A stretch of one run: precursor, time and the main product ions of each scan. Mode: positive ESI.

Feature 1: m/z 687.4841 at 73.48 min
687.481:100 169.996:20 90.977:15 226.952:8 216.923:8 158.964:8 80.948:6 151.985:5 218.921:5 82.946:3

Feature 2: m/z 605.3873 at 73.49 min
605.388:100 216.923:11 90.977:8 80.948:6 226.950:4 158.964:4 206.895:2 82.945:1 248.922:1 128.953:1

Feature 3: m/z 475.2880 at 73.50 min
475.283:100 429.282:8 339.157:4 107.049:4 90.977:3 322.952:3 80.949:2 313.196:1 220.883:1 261.885:1

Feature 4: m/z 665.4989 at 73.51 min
148.013:100 558.486:85 540.475:66 130.003:22 559.489:13 541.479:10 90.977:9 226.951:7 80.948:5 158.965:5

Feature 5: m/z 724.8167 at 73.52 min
90.977:100 482.753:97 468.738:92 454.722:83 158.964:60 226.951:56 456.702:49 216.923:46 80.948:43 484.734:43

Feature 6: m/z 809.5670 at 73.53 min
146.982:100 735.533:79 216.923:37 226.952:33 90.977:33 86.097:29 625.516:19 626.524:17 158.964:16 736.535:15

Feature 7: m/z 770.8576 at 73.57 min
226.951:100 482.754:63 184.073:48 496.771:41 90.977:35 468.738:33 158.964:30 516.761:28 498.750:19 216.923:19

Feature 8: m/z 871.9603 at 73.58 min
495.890:100 90.977:38 226.952:30 216.923:26 481.871:25 158.964:22 437.847:14 423.832:14 496.890:14 469.837:8

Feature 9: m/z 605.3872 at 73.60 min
605.388:100 216.923:11 90.977:7 80.949:6 158.964:4 226.952:4 206.894:3 82.946:1 148.982:1 267.868:1

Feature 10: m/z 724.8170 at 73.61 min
90.977:100 482.753:97 468.737:78 454.722:68 226.951:65 562.692:58 158.964:48 80.948:47 502.744:46 576.709:44

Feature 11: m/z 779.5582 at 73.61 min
749.547:100 779.548:60 748.540:37 90.977:34 705.519:32 719.535:32 271.094:31 226.952:25 733.513:25 747.528:21

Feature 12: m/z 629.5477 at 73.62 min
629.549:100 240.232:23 268.264:23 90.977:15 301.284:9 158.964:7 226.951:6 80.948:6 329.318:6 216.923:6

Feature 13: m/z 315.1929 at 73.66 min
254.212:100 254.248:50 269.267:30 90.977:9 102.949:8 255.215:8 163.006:8 240.232:5 116.964:5 144.995:5

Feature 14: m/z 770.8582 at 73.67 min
226.951:100 482.754:73 496.770:54 184.073:46 468.739:34 90.977:30 158.964:28 498.751:27 516.762:25 216.923:19

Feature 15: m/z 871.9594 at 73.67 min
495.889:100 90.977:39 226.951:33 481.876:30 216.923:21 496.890:19 158.964:18 423.832:17 687.476:13 409.815:13

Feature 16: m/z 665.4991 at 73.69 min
148.013:100 558.486:74 540.475:57 130.003:21 559.490:11 90.977:10 541.478:8 226.952:7 198.957:5 216.923:4

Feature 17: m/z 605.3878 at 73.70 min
605.388:100 216.923:10 90.977:7 80.948:6 158.964:4 226.952:4 206.893:4 82.945:1 248.923:1 218.920:1

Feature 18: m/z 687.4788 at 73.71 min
687.482:100 169.995:19 90.977:15 80.948:10 226.951:8 158.964:7 218.920:7 151.985:5 216.923:5 82.946:2

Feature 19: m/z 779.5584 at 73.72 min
749.547:100 779.558:41 271.094:39 748.539:38 733.516:31 719.537:30 750.552:21 705.521:17 257.079:13 718.526:9

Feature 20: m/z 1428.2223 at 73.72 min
821.662:100 567.437:33 545.456:22 226.952:15 822.665:15 569.456:10 158.964:9 547.473:7 629.550:7 146.982:3

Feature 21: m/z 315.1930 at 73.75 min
254.212:100 254.248:48 269.267:28 163.006:9 102.949:8 255.214:8 90.977:7 255.157:5 144.996:5 270.243:5

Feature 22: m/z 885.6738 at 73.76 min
885.673:100 226.951:22 90.977:20 216.923:16 158.964:11 80.949:6 146.982:3 687.478:3 218.920:3 666.671:3

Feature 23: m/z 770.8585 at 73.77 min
226.952:100 482.754:66 496.771:45 184.073:42 90.977:35 468.738:27 158.964:27 216.923:23 498.751:22 516.760:22

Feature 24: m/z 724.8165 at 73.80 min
90.977:100 454.723:89 468.739:83 482.754:81 456.701:64 226.951:61 576.708:55 484.731:45 504.780:44 216.923:44

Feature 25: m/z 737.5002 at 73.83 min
737.504:100 90.977:12 226.952:9 158.964:7 120.966:5 216.924:5 164.009:5 596.474:4 595.472:4 80.949:4

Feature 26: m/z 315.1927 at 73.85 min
254.212:100 254.248:57 269.267:35 163.006:11 102.948:9 144.995:7 90.977:7 255.215:7 270.243:6 240.232:6

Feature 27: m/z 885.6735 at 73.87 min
885.679:100 226.952:41 90.977:34 216.923:27 158.964:24 80.948:12 666.676:10 218.921:6 626.707:5 352.897:5

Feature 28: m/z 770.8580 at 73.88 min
226.951:100 482.754:61 496.770:47 184.073:39 90.977:38 468.738:33 516.760:28 158.964:27 498.752:23 216.923:18

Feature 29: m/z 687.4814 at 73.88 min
687.481:100 169.995:23 90.977:16 226.952:11 158.964:8 218.919:6 80.948:6 216.923:5 151.985:4 82.945:2

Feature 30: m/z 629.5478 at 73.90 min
629.548:100 268.264:16 240.232:14 90.977:9 226.951:6 216.922:5 301.285:4 329.316:4 158.965:4 80.948:4

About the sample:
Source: Bathymodiolus azoricus
Acquired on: Q Exactive
Preparation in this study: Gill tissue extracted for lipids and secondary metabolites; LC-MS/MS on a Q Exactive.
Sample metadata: material: gill tissue
Study: Bathymodiolus comp
